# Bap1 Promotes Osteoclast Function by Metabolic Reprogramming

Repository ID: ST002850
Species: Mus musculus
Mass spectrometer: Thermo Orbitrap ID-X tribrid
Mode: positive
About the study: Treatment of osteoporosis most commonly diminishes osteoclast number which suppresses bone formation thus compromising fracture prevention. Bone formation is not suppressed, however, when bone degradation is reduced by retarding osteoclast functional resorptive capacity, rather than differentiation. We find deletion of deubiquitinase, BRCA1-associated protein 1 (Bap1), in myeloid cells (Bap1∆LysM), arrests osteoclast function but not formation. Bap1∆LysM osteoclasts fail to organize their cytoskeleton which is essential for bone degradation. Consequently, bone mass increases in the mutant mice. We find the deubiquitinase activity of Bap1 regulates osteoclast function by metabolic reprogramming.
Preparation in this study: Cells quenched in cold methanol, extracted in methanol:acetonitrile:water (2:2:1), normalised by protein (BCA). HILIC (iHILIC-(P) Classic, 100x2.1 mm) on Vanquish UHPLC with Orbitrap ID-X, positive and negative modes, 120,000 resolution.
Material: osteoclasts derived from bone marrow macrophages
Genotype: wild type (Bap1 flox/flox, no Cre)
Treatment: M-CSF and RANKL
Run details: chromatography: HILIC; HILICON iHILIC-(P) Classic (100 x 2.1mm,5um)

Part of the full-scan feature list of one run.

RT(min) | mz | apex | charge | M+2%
1.31 | 546.356 | 3.1e5 | - | -
1.31 | 510.392 | 3.0e5 | - | -
1.31 | 446.225 | 2.3e5 | - | -
1.34 | 496.340 | 1.9e7 | 1 | 4
1.34 | 286.176 | 1.7e6 | 1 | -
1.34 | 520.340 | 7.2e5 | - | -
1.34 | 372.311 | 7.0e5 | - | -
1.34 | 508.376 | 4.9e5 | 1 | -
1.34 | 583.266 | 4.6e5 | 1 | -
1.34 | 100.076 | 4.1e5 | - | -
1.34 | 177.112 | 2.4e5 | - | -
1.34 | 294.145 | 2.3e5 | - | -
1.37 | 195.123 | 2.0e7 | 1 | -
1.37 | 740.430 | 1.1e6 | 1 | -
1.37 | 494.324 | 9.5e5 | 1 | -
1.37 | 482.361 | 8.0e5 | 1 | -
1.37 | 212.149 | 4.6e5 | - | -
1.37 | 133.086 | 4.2e5 | - | -
1.37 | 240.181 | 3.0e5 | - | -
1.37 | 413.239 | 2.4e5 | - | -
1.39 | 362.327 | 2.8e7 | 1 | 2
1.39 | 406.353 | 6.3e6 | 1 | -
1.39 | 450.379 | 1.2e6 | 1 | -
1.39 | 468.309 | 7.6e5 | - | -
1.39 | 219.134 | 7.0e5 | 1 | -
1.39 | 302.305 | 7.0e5 | - | -
1.39 | 280.129 | 6.2e5 | - | -
1.39 | 494.405 | 4.1e5 | - | -
1.39 | 138.091 | 3.6e5 | - | -
1.39 | 114.091 | 2.3e5 | - | -
1.42 | 318.300 | 1.3e8 | 1 | 1
1.42 | 331.198 | 1.5e6 | 1 | -
1.42 | 319.299 | 8.3e5 | - | -
1.42 | 425.214 | 6.1e5 | 1 | -
1.42 | 173.480 | 5.8e5 | - | -
1.42 | 416.250 | 5.6e5 | - | -
1.42 | 316.187 | 4.8e5 | - | -
1.42 | 517.298 | 4.5e5 | 1 | -
1.42 | 555.314 | 4.4e5 | - | -
1.42 | 428.250 | 3.5e5 | - | -
1.42 | 499.288 | 3.4e5 | - | -
1.42 | 599.340 | 3.1e5 | - | -
1.42 | 256.264 | 2.9e5 | - | -
1.42 | 731.372 | 2.5e5 | - | -
1.42 | 79.575 | 2.5e5 | - | -
1.42 | 288.290 | 2.4e5 | - | -
1.42 | 79.575 | 2.4e5 | - | -
1.42 | 377.182 | 2.1e5 | - | -
1.45 | 577.298 | 1.5e6 | 1 | -
1.45 | 260.160 | 1.2e6 | 1 | -
1.45 | 357.213 | 1.1e6 | 1 | -
1.45 | 89.060 | 6.7e5 | - | -
1.45 | 361.208 | 6.1e5 | - | -
1.45 | 402.235 | 5.1e5 | 1 | -
1.45 | 168.123 | 3.6e5 | - | -
1.45 | 432.245 | 3.0e5 | - | -
1.45 | 152.100 | 2.3e5 | - | -
1.45 | 373.208 | 2.1e5 | - | -
1.45 | 560.247 | 2.1e5 | - | -
1.45 | 104.071 | 2.1e5 | - | -
1.48 | 274.274 | 1.2e8 | 1 | 1
1.48 | 452.214 | 8.7e5 | 1 | -
1.48 | 454.266 | 8.5e5 | 1 | -
1.48 | 605.293 | 8.2e5 | 1 | -
1.48 | 92.037 | 6.8e5 | - | -
1.48 | 300.290 | 5.7e5 | - | -
1.48 | 173.478 | 5.3e5 | - | -
1.48 | 444.245 | 5.0e5 | 1 | -
1.48 | 534.256 | 4.8e5 | - | -
1.48 | 797.452 | 4.2e5 | 1 | -
1.48 | 335.106 | 3.9e5 | - | -
1.48 | 134.027 | 3.6e5 | - | -
1.48 | 276.155 | 3.4e5 | - | -
1.48 | 282.279 | 3.2e5 | - | -
1.48 | 475.276 | 3.0e5 | - | -
1.48 | 366.214 | 2.8e5 | - | -
1.48 | 403.219 | 2.8e5 | - | -
1.48 | 317.182 | 2.6e5 | - | -
1.48 | 449.239 | 2.6e5 | - | -
1.48 | 272.161 | 2.6e5 | - | -
1.48 | 68.569 | 2.4e5 | - | -
1.48 | 279.101 | 2.3e5 | - | -
1.48 | 340.198 | 2.2e5 | - | -
1.48 | 68.568 | 2.2e5 | - | -
1.48 | 573.303 | 2.2e5 | - | -
1.51 | 124.087 | 2.5e5 | - | -
1.56 | 246.243 | 3.7e5 | - | -
1.59 | 123.055 | 2.5e6 | 1 | -
1.62 | 168.066 | 1.9e6 | 1 | -
1.62 | 150.055 | 1.2e6 | 1 | -
1.65 | 123.055 | 3.3e6 | 1 | -
1.65 | 298.097 | 1.5e6 | 1 | 4
1.65 | 130.086 | 4.1e5 | 1 | -
1.68 | 92.037 | 7.7e5 | - | -
1.68 | 212.095 | 5.4e5 | - | -
1.68 | 161.092 | 3.1e5 | - | -
1.68 | 74.096 | 2.2e5 | - | -
1.77 | 426.235 | 3.3e5 | - | -
1.79 | 239.114 | 5.9e5 | 1 | -
1.82 | 175.108 | 4.1e5 | 1 | -
1.82 | 387.224 | 4.0e5 | - | -
1.82 | 205.118 | 3.0e5 | 1 | -
1.85 | 353.117 | 1.7e6 | 1 | 4
1.85 | 407.193 | 1.3e6 | 1 | 3
1.85 | 212.095 | 5.5e5 | - | -
1.85 | 347.192 | 3.2e5 | - | -
1.85 | 198.087 | 2.5e5 | - | -
1.88 | 388.219 | 6.8e5 | 1 | -
1.88 | 336.155 | 5.0e5 | 1 | -
1.91 | 478.230 | 4.0e5 | 1 | -
1.91 | 414.235 | 3.3e5 | 1 | -
1.97 | 92.037 | 8.1e5 | - | -
1.97 | 355.099 | 6.2e5 | 1 | 8
1.99 | 144.982 | 2.3e5 | - | -
2.08 | 246.145 | 3.1e5 | 1 | -
2.11 | 92.037 | 8.6e5 | - | -
2.11 | 212.095 | 6.7e5 | - | -
2.11 | 74.096 | 2.4e5 | - | -
2.14 | 118.123 | 8.6e5 | 1 | -
2.17 | 604.385 | 6.4e5 | 1 | 10
2.20 | 118.123 | 9.5e5 | 1 | -
2.20 | 246.170 | 3.6e5 | 1 | -
2.32 | 242.284 | 3.9e5 | 1 | -
2.38 | 258.145 | 3.5e5 | - | -
2.41 | 122.096 | 3.9e5 | - | -
2.49 | 268.104 | 2.3e7 | 1 | 1
2.49 | 269.101 | 3.7e5 | 1 | 6
2.52 | 136.062 | 5.1e6 | 1 | -
2.52 | 232.154 | 5.0e5 | 1 | -
2.55 | 210.134 | 2.6e5 | 1 | -
2.61 | 114.066 | 6.3e6 | 1 | -
2.61 | 214.253 | 2.6e5 | 1 | -
2.67 | 137.046 | 4.8e5 | - | -
2.73 | 366.152 | 2.5e5 | 1 | -
2.76 | 137.046 | 2.9e6 | 1 | -
2.76 | 212.095 | 6.1e5 | - | -
2.76 | 314.092 | 3.7e5 | 1 | 4
2.88 | 114.066 | 6.7e5 | - | -
2.91 | 122.097 | 3.5e5 | - | -
2.97 | 171.149 | 4.5e5 | 1 | -
2.97 | 218.139 | 4.5e5 | - | -
2.97 | 124.087 | 2.3e5 | - | -
2.97 | 98.071 | 2.1e5 | - | -
3.05 | 218.139 | 6.6e5 | 1 | -
3.05 | 229.155 | 4.0e5 | 1 | -
3.08 | 241.155 | 4.3e5 | 1 | -
3.11 | 92.037 | 8.5e5 | 1 | -
3.11 | 604.385 | 7.8e5 | 1 | 8
3.11 | 212.095 | 6.0e5 | - | -
3.17 | 122.096 | 4.1e5 | 1 | -
3.23 | 120.081 | 5.8e6 | - | -
3.23 | 318.300 | 2.9e5 | 1 | -
3.26 | 212.095 | 7.7e5 | - | -
3.29 | 166.086 | 7.7e6 | 1 | -
3.29 | 120.081 | 7.1e6 | 1 | -
3.32 | 103.054 | 1.1e6 | 1 | -
3.32 | 118.065 | 9.2e5 | 1 | -
3.32 | 121.084 | 6.7e5 | 1 | -
3.35 | 120.081 | 7.4e6 | 1 | -
3.38 | 401.287 | 2.9e5 | 1 | -
3.38 | 120.080 | 2.8e5 | - | -
3.41 | 112.051 | 2.5e6 | 1 | 1
3.41 | 326.378 | 3.1e5 | 1 | -
3.47 | 274.274 | 1.6e6 | 1 | 1
3.53 | 118.086 | 4.4e6 | - | -
3.53 | 360.363 | 4.8e5 | 1 | -
3.62 | 118.086 | 2.8e7 | 1 | -
3.62 | 119.090 | 1.6e6 | 1 | -
3.62 | 92.037 | 6.5e5 | - | -
3.67 | 118.086 | 3.3e7 | 1 | -
3.67 | 332.331 | 2.8e6 | 1 | 2
3.67 | 119.090 | 1.9e6 | 1 | -
3.70 | 137.046 | 5.0e7 | - | -
3.70 | 132.102 | 3.2e6 | - | -
3.73 | 284.331 | 3.0e5 | 1 | -
3.76 | 137.050 | 4.1e5 | - | -
3.79 | 204.123 | 2.7e7 | 1 | 1
3.79 | 269.088 | 8.0e6 | 1 | 1
3.79 | 537.169 | 4.6e6 | 1 | 3
3.79 | 138.049 | 3.6e6 | 1 | -
3.79 | 137.043 | 5.2e5 | - | -
3.79 | 137.043 | 4.4e5 | - | -
3.79 | 119.035 | 3.7e5 | - | -
3.79 | 291.070 | 3.4e5 | - | -
3.79 | 110.035 | 3.3e5 | - | -
3.79 | 327.141 | 2.6e5 | - | -
3.81 | 132.102 | 1.3e7 | 1 | -
3.81 | 86.096 | 3.4e6 | 1 | -
3.81 | 304.300 | 3.1e6 | 1 | -
3.81 | 138.043 | 7.7e5 | 1 | -
3.81 | 133.105 | 7.3e5 | 1 | -
3.81 | 85.028 | 2.3e5 | - | -
3.84 | 137.049 | 5.2e5 | 1 | 24
3.84 | 530.330 | 2.4e5 | 1 | -
3.87 | 137.046 | 5.7e7 | 1 | -
3.90 | 373.281 | 2.3e5 | 1 | -
3.93 | 230.248 | 2.1e6 | 1 | -
4.04 | 137.046 | 1.2e7 | - | -
4.04 | 132.102 | 7.4e6 | - | -
4.04 | 86.096 | 2.8e6 | - | -
4.04 | 152.057 | 1.1e6 | 1 | -
4.04 | 268.104 | 2.1e5 | 1 | -
4.07 | 179.041 | 2.8e5 | - | -
4.07 | 604.385 | 2.4e5 | 1 | 11
4.13 | 177.043 | 3.1e5 | - | -
4.19 | 92.037 | 7.0e5 | - | -
4.22 | 150.058 | 2.7e5 | - | -
4.25 | 112.051 | 1.3e6 | 1 | -
4.25 | 244.093 | 4.3e5 | 1 | -
4.28 | 150.058 | 9.9e5 | 1 | -
4.30 | 401.251 | 3.1e5 | 1 | -
4.39 | 373.245 | 2.4e5 | 1 | -
4.39 | 536.308 | 2.2e5 | 1 | -
4.42 | 244.129 | 3.8e5 | 1 | -
4.42 | 430.302 | 2.8e5 | 1 | -
4.42 | 359.265 | 2.8e5 | 1 | -
4.48 | 177.044 | 3.5e5 | - | -
4.48 | 727.435 | 2.8e5 | 1 | 9
4.51 | 188.071 | 8.2e5 | 1 | -
4.51 | 205.097 | 4.8e5 | 1 | -
4.54 | 715.064 | 1.3e6 | 1 | 54
4.54 | 338.050 | 1.2e6 | 1 | 84
4.54 | 709.073 | 6.9e5 | - | -
4.54 | 285.047 | 5.8e5 | - | -
4.54 | 179.041 | 3.8e5 | - | -
4.54 | 261.144 | 2.7e5 | 1 | -
4.57 | 713.067 | 1.8e6 | - | -
4.57 | 711.070 | 1.4e6 | 1 | -
4.57 | 92.037 | 6.6e5 | - | -
4.57 | 177.044 | 4.2e5 | - | -
4.57 | 342.044 | 3.9e5 | - | -
4.57 | 283.050 | 3.9e5 | - | -
4.57 | 287.044 | 3.9e5 | - | -
4.57 | 719.058 | 2.8e5 | - | -
4.57 | 446.054 | 2.4e5 | - | -
4.60 | 583.309 | 2.2e5 | 1 | -
4.63 | 336.053 | 6.0e5 | - | -
4.66 | 118.086 | 2.3e6 | - | -
4.66 | 116.071 | 1.8e6 | - | -
4.68 | 72.081 | 1.4e6 | 1 | -
4.68 | 70.065 | 6.5e5 | 1 | -
4.68 | 117.074 | 3.0e5 | - | -
4.71 | 742.907 | 3.7e5 | 2 | -
4.74 | 116.071 | 1.9e7 | 1 | -
4.74 | 72.081 | 2.7e6 | 1 | -
4.74 | 117.074 | 1.2e6 | 1 | -
4.74 | 386.113 | 3.9e5 | 1 | -
4.74 | 433.114 | 3.9e5 | - | -
4.77 | 116.071 | 2.0e7 | 1 | -
4.77 | 70.065 | 2.2e6 | 1 | -
4.77 | 247.058 | 6.3e5 | - | -
4.77 | 247.129 | 2.8e5 | - | -
4.80 | 118.086 | 7.2e6 | 1 | -
4.80 | 72.081 | 2.6e6 | 1 | -
4.80 | 152.056 | 1.2e6 | - | -
4.80 | 359.102 | 4.1e5 | 1 | -
4.83 | 92.037 | 6.4e5 | - | -
4.86 | 244.094 | 4.7e5 | - | -
4.89 | 152.057 | 5.4e6 | 1 | -
4.89 | 284.099 | 3.4e6 | 1 | 1
4.91 | 212.095 | 1.0e6 | 1 | -
4.91 | 174.033 | 6.4e5 | - | -
4.91 | 170.092 | 3.9e5 | - | -
4.91 | 597.853 | 2.2e5 | 2 | -
4.94 | 282.118 | 1.2e6 | 1 | -
4.94 | 569.293 | 8.0e5 | 1 | 4
4.97 | 488.728 | 1.1e7 | 2 | -
4.97 | 310.113 | 9.0e6 | 1 | 2
4.97 | 274.092 | 8.1e6 | 1 | 1
4.97 | 292.103 | 4.7e6 | 1 | 1
4.97 | 489.303 | 1.2e6 | 1 | -
4.97 | 588.372 | 9.6e5 | 1 | 3
4.97 | 162.112 | 6.7e5 | - | -
4.97 | 332.095 | 4.7e5 | 1 | -
4.97 | 619.219 | 4.5e5 | 1 | -
4.97 | 294.181 | 4.1e5 | 1 | -
4.97 | 976.447 | 3.2e5 | 1 | 13
4.97 | 643.281 | 3.0e5 | 2 | -
4.97 | 256.082 | 2.4e5 | 1 | -
4.97 | 171.113 | 2.2e5 | 1 | -
5.00 | 332.075 | 4.2e5 | 1 | -
5.06 | 614.387 | 6.5e5 | 1 | 6
5.06 | 460.277 | 2.6e5 | 1 | -
5.09 | 162.113 | 3.8e7 | 1 | 1
5.09 | 182.081 | 4.0e6 | 1 | -
5.09 | 163.116 | 3.1e6 | 1 | -
5.09 | 165.055 | 6.9e5 | 1 | -
5.09 | 491.187 | 4.5e5 | 1 | -
5.09 | 147.022 | 3.0e5 | - | -
5.09 | 604.384 | 2.5e5 | 1 | -
5.11 | 136.076 | 1.2e6 | 1 | -
5.11 | 91.054 | 7.3e5 | 1 | -
5.11 | 189.123 | 5.5e5 | 1 | -
5.11 | 119.049 | 4.1e5 | - | -
5.11 | 123.044 | 3.7e5 | - | -
5.11 | 118.065 | 3.1e5 | 1 | -
5.11 | 166.053 | 2.8e5 | - | -
5.11 | 147.044 | 2.2e5 | - | -
5.14 | 417.246 | 6.5e5 | 1 | -
5.14 | 146.117 | 6.3e5 | - | -
5.14 | 474.267 | 4.1e5 | 1 | 9
5.14 | 415.224 | 3.7e5 | 2 | -
5.20 | 149.027 | 5.9e5 | - | -
5.20 | 113.000 | 2.8e5 | - | -
5.20 | 418.718 | 2.2e5 | 2 | -
5.23 | 288.203 | 8.6e5 | 1 | -
5.23 | 503.319 | 2.6e5 | 1 | -
5.23 | 378.941 | 2.6e5 | - | -
5.23 | 320.091 | 2.3e5 | 1 | -
5.23 | 167.057 | 2.2e5 | - | -
5.26 | 160.133 | 5.9e5 | 1 | -
5.26 | 178.071 | 2.9e5 | 1 | -
5.29 | 337.106 | 1.0e6 | 1 | 5
5.29 | 260.197 | 8.4e5 | 1 | -
5.32 | 359.240 | 6.4e5 | 1 | -
5.32 | 385.256 | 3.5e5 | 1 | -
5.34 | 290.135 | 8.9e5 | 1 | -
5.34 | 882.892 | 2.5e5 | 2 | -
5.37 | 357.250 | 1.8e6 | 1 | 1
5.37 | 212.095 | 1.4e6 | - | -
5.37 | 402.271 | 7.9e5 | 1 | -
5.37 | 375.206 | 6.2e5 | 1 | -
5.37 | 331.234 | 4.9e5 | 1 | -
5.37 | 333.086 | 4.6e5 | - | -
5.37 | 701.394 | 3.8e5 | 1 | -
5.37 | 634.330 | 2.4e5 | 2 | -
5.40 | 126.022 | 6.5e6 | - | -
5.40 | 388.255 | 6.8e5 | 1 | -
5.43 | 251.036 | 2.3e6 | - | -
5.43 | 130.159 | 2.3e5 | - | -
5.43 | 381.213 | 2.2e5 | 1 | -
5.46 | 375.235 | 7.6e5 | 1 | -
5.49 | 128.018 | 1.7e6 | - | -
5.49 | 365.113 | 3.4e5 | 1 | -
5.49 | 175.108 | 2.4e5 | - | -
5.52 | 126.025 | 3.4e5 | 1 | 50
5.55 | 251.037 | 6.3e6 | 1 | 8
5.55 | 501.066 | 3.8e6 | 1 | 16
5.55 | 626.081 | 2.7e6 | 1 | 19
5.55 | 376.051 | 1.6e6 | 1 | 13
5.55 | 446.272 | 7.0e5 | 1 | 4
5.55 | 751.095 | 5.6e5 | 1 | 25
5.55 | 108.011 | 4.3e5 | - | -
5.55 | 876.110 | 3.0e5 | 1 | 34
5.55 | 518.093 | 2.3e5 | 1 | 18
5.55 | 127.021 | 2.2e5 | - | -
5.57 | 102.055 | 7.3e5 | - | -
5.57 | 168.077 | 4.5e5 | 1 | -
5.57 | 495.110 | 3.8e5 | - | -
5.57 | 126.025 | 2.6e5 | - | -
5.57 | 126.019 | 2.6e5 | - | -
5.57 | 126.026 | 2.3e5 | - | -
5.57 | 245.080 | 2.2e5 | - | -
5.60 | 126.022 | 3.3e7 | 1 | 1
5.60 | 120.066 | 4.1e6 | 1 | -
5.60 | 214.130 | 8.0e5 | 1 | -
5.60 | 127.025 | 7.0e5 | - | -
5.60 | 74.060 | 5.5e5 | - | -
5.60 | 347.229 | 2.7e5 | 1 | -
5.60 | 359.204 | 2.2e5 | 1 | -
5.63 | 258.110 | 2.5e5 | - | -
5.66 | 102.055 | 5.3e5 | - | -
5.66 | 598.100 | 5.2e5 | 1 | 10
5.66 | 136.062 | 4.7e5 | - | -
5.66 | 723.114 | 2.9e5 | - | -
5.69 | 120.066 | 1.7e6 | - | -
5.69 | 559.158 | 3.7e5 | 1 | -
5.69 | 374.240 | 2.2e5 | 1 | -
5.72 | 348.070 | 2.3e7 | 1 | 1
5.72 | 695.134 | 7.8e5 | 1 | 6
5.72 | 274.187 | 7.8e5 | 1 | -
5.72 | 497.277 | 6.6e5 | 2 | -
5.72 | 402.271 | 2.7e5 | 1 | -
5.72 | 102.128 | 2.7e5 | 1 | -
5.72 | 709.368 | 2.7e5 | 3 | -
5.72 | 370.052 | 2.2e5 | 1 | -
5.75 | 212.095 | 1.3e6 | 1 | -
5.75 | 345.225 | 1.0e6 | 1 | -
5.75 | 246.181 | 4.7e5 | 1 | -
5.75 | 416.262 | 2.5e5 | 1 | -
5.75 | 389.214 | 2.1e5 | 1 | -
5.77 | 132.066 | 8.0e5 | - | -
5.77 | 317.218 | 5.2e5 | 1 | -
5.80 | 388.255 | 7.5e5 | 1 | 2
5.80 | 257.161 | 3.3e5 | 2 | -
5.80 | 260.160 | 2.3e5 | - | -
5.86 | 132.077 | 9.6e7 | 1 | -
5.86 | 308.091 | 1.3e6 | 1 | 4
5.86 | 84.044 | 1.0e6 | - | -
5.86 | 110.071 | 2.3e5 | - | -
5.89 | 148.061 | 1.1e7 | 1 | 1
5.89 | 130.050 | 2.1e6 | - | -
5.89 | 132.080 | 1.6e6 | - | -
5.89 | 102.055 | 5.0e5 | - | -
5.92 | 258.110 | 3.8e7 | 1 | 1
5.92 | 90.055 | 5.5e6 | 1 | -
5.92 | 133.074 | 1.5e6 | - | -
5.92 | 263.146 | 1.3e6 | 1 | -
5.92 | 114.066 | 1.3e6 | 1 | -
5.92 | 156.077 | 5.5e5 | - | -
